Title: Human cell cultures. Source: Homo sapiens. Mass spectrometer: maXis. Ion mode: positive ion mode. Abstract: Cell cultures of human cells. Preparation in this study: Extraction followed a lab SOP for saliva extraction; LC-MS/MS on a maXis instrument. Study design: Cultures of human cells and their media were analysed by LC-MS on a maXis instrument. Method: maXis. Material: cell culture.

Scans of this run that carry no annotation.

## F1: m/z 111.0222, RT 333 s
Peak | mass/charge | Rel. Int.
1 | 97.0130 | 1000
2 | 100.0102 | 681
3 | 109.0208 | 830
4 | 111.0227 | 526

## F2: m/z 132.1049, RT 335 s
Peak | mass/charge | Rel. Int.
1 | 86.0974 | 1000
2 | 87.0994 | 142
3 | 109.0182 | 130
4 | 132.1020 | 336

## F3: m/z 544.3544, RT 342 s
Peak | mass/charge | Rel. Int.
1 | 98.9728 | 246
2 | 184.0722 | 1000
3 | 234.8667 | 107
4 | 309.1224 | 135
5 | 346.7264 | 254
6 | 413.1272 | 147
7 | 425.1359 | 238
8 | 443.6894 | 127
9 | 466.3385 | 317
10 | 503.7174 | 266

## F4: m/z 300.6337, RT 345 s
Peak | mass/charge | Rel. Int.
1 | 124.9977 | 430
2 | 153.0021 | 283
3 | 161.0053 | 321
4 | 166.0663 | 362
5 | 170.0031 | 287
6 | 177.0256 | 283
7 | 184.0736 | 1000
8 | 205.0157 | 324
9 | 253.9026 | 563
10 | 274.9607 | 300

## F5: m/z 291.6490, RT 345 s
Peak | mass/charge | Rel. Int.
1 | 106.9719 | 175
2 | 135.9715 | 875
3 | 162.9483 | 1000
4 | 184.0705 | 483
5 | 200.0962 | 692
6 | 279.2292 | 108

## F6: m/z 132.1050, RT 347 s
Peak | mass/charge | Rel. Int.
1 | 86.1003 | 91
2 | 98.9651 | 93
3 | 100.1086 | 35
4 | 101.0074 | 31
5 | 110.0148 | 109
6 | 111.0214 | 431
7 | 116.9709 | 106
8 | 119.9608 | 61
9 | 132.1028 | 1000

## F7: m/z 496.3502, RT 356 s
Peak | mass/charge | Rel. Int.
1 | 84.0497 | 87
2 | 184.0760 | 1000
3 | 243.9630 | 124
4 | 334.7543 | 92
5 | 340.8529 | 96
6 | 361.0718 | 110
7 | 396.8439 | 102
8 | 418.7963 | 89
9 | 453.7554 | 103
10 | 454.7955 | 96

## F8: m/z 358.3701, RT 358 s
Peak | mass/charge | Rel. Int.
1 | 136.0659 | 85
2 | 150.9707 | 74
3 | 160.9680 | 71
4 | 184.0730 | 77
5 | 217.8758 | 74
6 | 276.9463 | 104
7 | 297.3205 | 85
8 | 333.8288 | 93
9 | 340.1333 | 93
10 | 358.3678 | 1000

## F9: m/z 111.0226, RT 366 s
Peak | mass/charge | Rel. Int.
1 | 87.0038 | 89
2 | 88.0050 | 242
3 | 91.0179 | 60
4 | 97.0112 | 482
5 | 97.1137 | 46
6 | 100.0145 | 1000
7 | 106.0131 | 114
8 | 109.0211 | 212

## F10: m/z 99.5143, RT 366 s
Peak | mass/charge | Rel. Int.
1 | 88.5070 | 152
2 | 98.0131 | 188
3 | 99.5144 | 1000

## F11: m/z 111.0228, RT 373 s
Peak | mass/charge | Rel. Int.
1 | 97.0096 | 736
2 | 98.0533 | 200
3 | 100.0129 | 1000
4 | 100.1233 | 300
5 | 109.0233 | 982

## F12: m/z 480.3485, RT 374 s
Peak | mass/charge | Rel. Int.
1 | 104.1065 | 1000
2 | 157.0082 | 407
3 | 184.0768 | 950
4 | 285.0038 | 458
5 | 347.0786 | 430
6 | 403.2769 | 481
7 | 409.7072 | 401
8 | 440.7833 | 396
9 | 441.1172 | 379
10 | 455.2024 | 396

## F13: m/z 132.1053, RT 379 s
Peak | mass/charge | Rel. Int.
1 | 86.1004 | 1000
2 | 87.1000 | 376
3 | 100.0131 | 199
4 | 111.0222 | 290
5 | 114.9528 | 125
6 | 118.9760 | 97
7 | 132.1042 | 495

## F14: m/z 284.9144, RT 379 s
Peak | mass/charge | Rel. Int.
1 | 97.0706 | 328
2 | 121.0985 | 221
3 | 125.1143 | 308
4 | 192.8697 | 196
5 | 207.8687 | 171
6 | 210.8823 | 347
7 | 215.9013 | 342
8 | 245.0402 | 168
9 | 261.8941 | 1000
10 | 279.8963 | 204

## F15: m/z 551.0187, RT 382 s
Peak | mass/charge | Rel. Int.
1 | 184.0776 | 564
2 | 225.1123 | 201
3 | 375.8123 | 192
4 | 494.2368 | 179
5 | 506.7117 | 161
6 | 518.9835 | 233
7 | 528.0025 | 210
8 | 538.9734 | 206
9 | 548.3709 | 1000
10 | 549.3823 | 219

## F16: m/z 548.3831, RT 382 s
Peak | mass/charge | Rel. Int.
1 | 99.9878 | 206
2 | 104.1071 | 177
3 | 162.9611 | 133
4 | 184.0716 | 784
5 | 228.9095 | 216
6 | 231.2146 | 133
7 | 281.8257 | 173
8 | 537.9904 | 151
9 | 545.9700 | 161
10 | 548.3791 | 1000

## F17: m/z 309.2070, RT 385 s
Peak | mass/charge | Rel. Int.
1 | 143.0019 | 245
2 | 151.1527 | 132
3 | 184.8885 | 127
4 | 200.8581 | 109
5 | 247.2421 | 175
6 | 283.7794 | 132
7 | 290.9095 | 205
8 | 309.2027 | 1000

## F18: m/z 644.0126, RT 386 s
Peak | mass/charge | Rel. Int.
1 | 140.1182 | 446
2 | 230.8203 | 333
3 | 260.0114 | 314
4 | 282.2440 | 485
5 | 297.9350 | 485
6 | 321.9172 | 441
7 | 411.0845 | 323
8 | 463.7628 | 407
9 | 485.9124 | 314
10 | 644.0094 | 1000

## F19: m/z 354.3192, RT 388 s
Peak | mass/charge | Rel. Int.
1 | 97.1048 | 353
2 | 125.0072 | 290
3 | 149.1003 | 283
4 | 184.0753 | 1000
5 | 233.1874 | 329
6 | 237.9133 | 300
7 | 243.1812 | 269
8 | 264.2697 | 746
9 | 331.3010 | 304
10 | 339.2077 | 322

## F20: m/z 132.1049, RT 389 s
Peak | mass/charge | Rel. Int.
1 | 86.0961 | 697
2 | 109.0189 | 94
3 | 114.9571 | 216
4 | 119.0140 | 135
5 | 132.1014 | 1000

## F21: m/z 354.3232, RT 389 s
Peak | mass/charge | Rel. Int.
1 | 184.0756 | 307
2 | 231.8133 | 96
3 | 264.2659 | 230
4 | 265.2786 | 214
5 | 330.2955 | 125
6 | 330.8033 | 133
7 | 331.3068 | 1000
8 | 332.3056 | 196
9 | 343.7920 | 166
10 | 344.2842 | 118

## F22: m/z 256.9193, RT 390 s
Peak | mass/charge | Rel. Int.
1 | 123.1215 | 330
2 | 156.8882 | 243
3 | 192.8701 | 252
4 | 210.8847 | 312
5 | 212.2008 | 342
6 | 215.1984 | 399
7 | 219.2184 | 240
8 | 233.9021 | 1000
9 | 251.9106 | 448
10 | 252.9170 | 330

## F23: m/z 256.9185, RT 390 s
Peak | mass/charge | Rel. Int.
1 | 109.1015 | 546
2 | 156.0494 | 356
3 | 202.1051 | 449
4 | 207.8765 | 487
5 | 215.8921 | 598
6 | 217.8868 | 313
7 | 228.8983 | 491
8 | 233.9017 | 818
9 | 251.9062 | 1000
10 | 253.9092 | 385

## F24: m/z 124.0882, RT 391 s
Peak | mass/charge | Rel. Int.
1 | 123.0893 | 230
2 | 123.1192 | 45
3 | 124.0864 | 1000

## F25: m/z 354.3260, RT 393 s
Peak | mass/charge | Rel. Int.
1 | 136.0766 | 231
2 | 184.0738 | 1000
3 | 264.2694 | 677
4 | 265.2937 | 201
5 | 282.9080 | 208
6 | 288.0279 | 185
7 | 313.2970 | 307
8 | 331.2993 | 911
9 | 332.3115 | 389
10 | 333.0325 | 311

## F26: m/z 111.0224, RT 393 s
Peak | mass/charge | Rel. Int.
1 | 87.0069 | 303
2 | 88.0048 | 246
3 | 88.0223 | 285
4 | 89.0015 | 249
5 | 91.0261 | 218
6 | 97.0111 | 1000
7 | 97.0311 | 288
8 | 100.0155 | 707
9 | 108.8921 | 150
10 | 109.0212 | 448

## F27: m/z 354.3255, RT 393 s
Peak | mass/charge | Rel. Int.
1 | 95.0154 | 301
2 | 95.0873 | 234
3 | 168.0336 | 211
4 | 184.0760 | 1000
5 | 185.0761 | 285
6 | 192.0144 | 194
7 | 265.2769 | 343
8 | 271.7751 | 208
9 | 326.8163 | 160
10 | 331.8744 | 197

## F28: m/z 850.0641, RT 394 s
Peak | mass/charge | Rel. Int.
1 | 184.0749 | 291
2 | 634.4809 | 378
3 | 692.0757 | 225
4 | 702.7987 | 209
5 | 808.0035 | 1000
6 | 808.9818 | 301
7 | 816.4620 | 270
8 | 833.8065 | 343
9 | 842.5452 | 265
10 | 850.0563 | 479

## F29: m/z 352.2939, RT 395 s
Peak | mass/charge | Rel. Int.
1 | 109.0991 | 149
2 | 113.0279 | 149
3 | 147.0941 | 143
4 | 184.0718 | 1000
5 | 256.2697 | 128
6 | 264.2710 | 543
7 | 265.2662 | 250
8 | 331.3069 | 160
9 | 337.7730 | 164
10 | 346.2032 | 145

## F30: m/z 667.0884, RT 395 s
Peak | mass/charge | Rel. Int.
1 | 215.8891 | 262
2 | 255.0819 | 236
3 | 268.9216 | 207
4 | 367.3458 | 210
5 | 394.0014 | 198
6 | 546.6466 | 242
7 | 601.8330 | 172
8 | 622.0234 | 1000
9 | 624.0507 | 332
10 | 664.8160 | 376

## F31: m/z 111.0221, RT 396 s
Peak | mass/charge | Rel. Int.
1 | 88.0102 | 496
2 | 96.0130 | 338
3 | 98.0051 | 441
4 | 100.0176 | 725
5 | 109.0246 | 1000
6 | 111.0212 | 410

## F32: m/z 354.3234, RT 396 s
Peak | mass/charge | Rel. Int.
1 | 113.0757 | 149
2 | 158.0981 | 162
3 | 169.9555 | 179
4 | 184.0748 | 1000
5 | 212.0946 | 160
6 | 264.2639 | 168
7 | 307.8288 | 175
8 | 331.3120 | 184
9 | 352.1988 | 158
10 | 354.3247 | 313

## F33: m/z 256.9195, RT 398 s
Peak | mass/charge | Rel. Int.
1 | 139.0808 | 229
2 | 139.9888 | 239
3 | 215.8927 | 614
4 | 216.0264 | 239
5 | 217.8910 | 404
6 | 225.8861 | 232
7 | 233.9001 | 1000
8 | 233.9262 | 286
9 | 251.9125 | 221
10 | 255.1672 | 250

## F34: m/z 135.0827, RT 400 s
Peak | mass/charge | Rel. Int.
1 | 93.9609 | 24
2 | 95.0540 | 69
3 | 107.0516 | 214
4 | 115.9672 | 202
5 | 116.9655 | 43
6 | 135.0815 | 1000

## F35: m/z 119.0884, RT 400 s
Peak | mass/charge | Rel. Int.
1 | 91.0560 | 143
2 | 114.9813 | 166
3 | 119.0849 | 1000

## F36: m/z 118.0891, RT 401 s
Peak | mass/charge | Rel. Int.
1 | 91.0545 | 34
2 | 93.9377 | 40
3 | 118.0874 | 1000

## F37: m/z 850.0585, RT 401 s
Peak | mass/charge | Rel. Int.
1 | 184.0805 | 302
2 | 209.0088 | 264
3 | 226.0666 | 232
4 | 239.1408 | 255
5 | 376.7291 | 232
6 | 633.5851 | 252
7 | 807.9907 | 1000
8 | 808.9954 | 293
9 | 833.1060 | 270
10 | 848.1338 | 270

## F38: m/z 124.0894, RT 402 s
Peak | mass/charge | Rel. Int.
1 | 84.9585 | 1000
2 | 116.9695 | 122

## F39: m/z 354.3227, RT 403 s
Peak | mass/charge | Rel. Int.
1 | 93.0335 | 281
2 | 131.0815 | 270
3 | 184.0042 | 223
4 | 184.0715 | 1000
5 | 254.9563 | 213
6 | 264.2652 | 333
7 | 265.2649 | 306
8 | 266.9665 | 218
9 | 329.8210 | 216
10 | 331.2929 | 514

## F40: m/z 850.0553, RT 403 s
Peak | mass/charge | Rel. Int.
1 | 129.0992 | 360
2 | 184.0751 | 695
3 | 238.1184 | 334
4 | 251.2668 | 434
5 | 395.2165 | 327
6 | 488.2032 | 309
7 | 807.9751 | 441
8 | 808.0160 | 397
9 | 809.0306 | 357
10 | 850.0468 | 1000

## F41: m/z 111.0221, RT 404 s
Peak | mass/charge | Rel. Int.
1 | 76.9470 | 168
2 | 87.0040 | 681
3 | 88.0015 | 715
4 | 97.0112 | 1000
5 | 97.0333 | 849
6 | 98.9621 | 538
7 | 99.0175 | 849
8 | 106.0194 | 816

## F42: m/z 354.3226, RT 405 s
Peak | mass/charge | Rel. Int.
1 | 84.0818 | 395
2 | 113.0781 | 384
3 | 147.0875 | 302
4 | 148.0867 | 314
5 | 167.1775 | 446
6 | 184.0737 | 833
7 | 264.2697 | 1000
8 | 265.2719 | 357
9 | 313.2873 | 419
10 | 331.3013 | 647

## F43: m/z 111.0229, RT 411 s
Peak | mass/charge | Rel. Int.
1 | 89.0047 | 559
2 | 97.0141 | 511
3 | 98.0071 | 617
4 | 99.0131 | 532
5 | 100.0137 | 1000
6 | 100.8935 | 245
7 | 106.0186 | 415

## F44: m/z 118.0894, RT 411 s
Peak | mass/charge | Rel. Int.
1 | 98.0374 | 87
2 | 118.0880 | 1000

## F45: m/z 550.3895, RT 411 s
Peak | mass/charge | Rel. Int.
1 | 104.1048 | 533
2 | 115.9651 | 641
3 | 167.0323 | 521
4 | 184.0743 | 617
5 | 185.0752 | 1000
6 | 341.9430 | 569
7 | 375.4374 | 539
8 | 419.4720 | 575
9 | 527.0187 | 695
10 | 528.9769 | 635

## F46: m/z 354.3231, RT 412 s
Peak | mass/charge | Rel. Int.
1 | 113.0850 | 259
2 | 167.1080 | 311
3 | 226.0784 | 262
4 | 251.2625 | 285
5 | 264.2682 | 1000
6 | 265.2819 | 326
7 | 301.0603 | 281
8 | 331.3107 | 509
9 | 349.3123 | 281
10 | 354.3199 | 892

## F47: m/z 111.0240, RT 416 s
Peak | mass/charge | Rel. Int.
1 | 89.0043 | 1000
2 | 98.0120 | 600
3 | 98.9655 | 360
4 | 100.0096 | 895
5 | 101.0170 | 495
6 | 109.0193 | 530

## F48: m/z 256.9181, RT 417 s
Peak | mass/charge | Rel. Int.
1 | 113.1299 | 424
2 | 113.9836 | 353
3 | 123.0774 | 361
4 | 192.9472 | 332
5 | 212.8850 | 378
6 | 215.0436 | 307
7 | 233.9058 | 1000
8 | 234.8987 | 344
9 | 251.9056 | 344
10 | 255.2278 | 302

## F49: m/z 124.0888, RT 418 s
Peak | mass/charge | Rel. Int.
1 | 105.9435 | 114
2 | 107.0569 | 30
3 | 124.0877 | 1000

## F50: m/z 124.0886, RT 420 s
Peak | mass/charge | Rel. Int.
1 | 123.0243 | 163
2 | 123.0880 | 148
3 | 124.0352 | 123
4 | 124.0874 | 1000

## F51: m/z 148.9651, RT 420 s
Peak | mass/charge | Rel. Int.
1 | 116.9756 | 1000
2 | 139.9882 | 217
3 | 148.9660 | 135

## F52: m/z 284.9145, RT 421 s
Peak | mass/charge | Rel. Int.
1 | 116.9668 | 305
2 | 119.0921 | 441
3 | 175.1535 | 305
4 | 203.9978 | 348
5 | 220.8606 | 348
6 | 236.8728 | 323
7 | 250.1590 | 312
8 | 253.2033 | 294
9 | 261.8912 | 1000
10 | 263.8899 | 337

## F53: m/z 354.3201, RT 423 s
Peak | mass/charge | Rel. Int.
1 | 89.0449 | 284
2 | 114.0760 | 230
3 | 142.1180 | 253
4 | 167.1100 | 270
5 | 184.0698 | 312
6 | 209.1556 | 241
7 | 329.3119 | 239
8 | 331.3080 | 722
9 | 351.8195 | 241
10 | 354.3240 | 1000

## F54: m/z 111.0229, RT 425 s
Peak | mass/charge | Rel. Int.
1 | 88.0057 | 73
2 | 93.9615 | 509
3 | 100.0142 | 1000
4 | 107.0228 | 746

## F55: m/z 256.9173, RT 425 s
Peak | mass/charge | Rel. Int.
1 | 155.0667 | 576
2 | 157.9925 | 409
3 | 168.9427 | 672
4 | 211.1419 | 596
5 | 216.8911 | 263
6 | 228.1875 | 409
7 | 233.9020 | 1000
8 | 234.8985 | 763
9 | 251.9040 | 571
10 | 251.9336 | 364

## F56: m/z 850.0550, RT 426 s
Peak | mass/charge | Rel. Int.
1 | 184.0750 | 1000
2 | 233.1594 | 277
3 | 305.1687 | 266
4 | 359.9560 | 273
5 | 675.9926 | 354
6 | 793.9640 | 281
7 | 801.4861 | 314
8 | 807.9784 | 428
9 | 809.0251 | 387
10 | 848.4765 | 384

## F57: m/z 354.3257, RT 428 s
Peak | mass/charge | Rel. Int.
1 | 83.0911 | 278
2 | 86.0987 | 274
3 | 95.0893 | 259
4 | 113.0760 | 268
5 | 149.1284 | 281
6 | 155.1726 | 297
7 | 184.0743 | 1000
8 | 264.2717 | 328
9 | 331.3019 | 723
10 | 332.3049 | 887

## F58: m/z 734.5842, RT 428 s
Peak | mass/charge | Rel. Int.
1 | 184.0736 | 1000
2 | 185.0762 | 106
3 | 658.5468 | 43
4 | 710.0479 | 40
5 | 730.5143 | 40
6 | 731.6021 | 110
7 | 732.5372 | 57
8 | 732.6118 | 91
9 | 734.5768 | 189

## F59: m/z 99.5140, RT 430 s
Peak | mass/charge | Rel. Int.
1 | 90.5093 | 140
2 | 97.0122 | 180
3 | 98.0106 | 199
4 | 99.5136 | 1000

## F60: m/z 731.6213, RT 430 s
Peak | mass/charge | Rel. Int.
1 | 184.0744 | 1000
2 | 185.0739 | 128
3 | 238.9193 | 42
4 | 652.5431 | 42
5 | 694.0463 | 46
6 | 729.5807 | 191
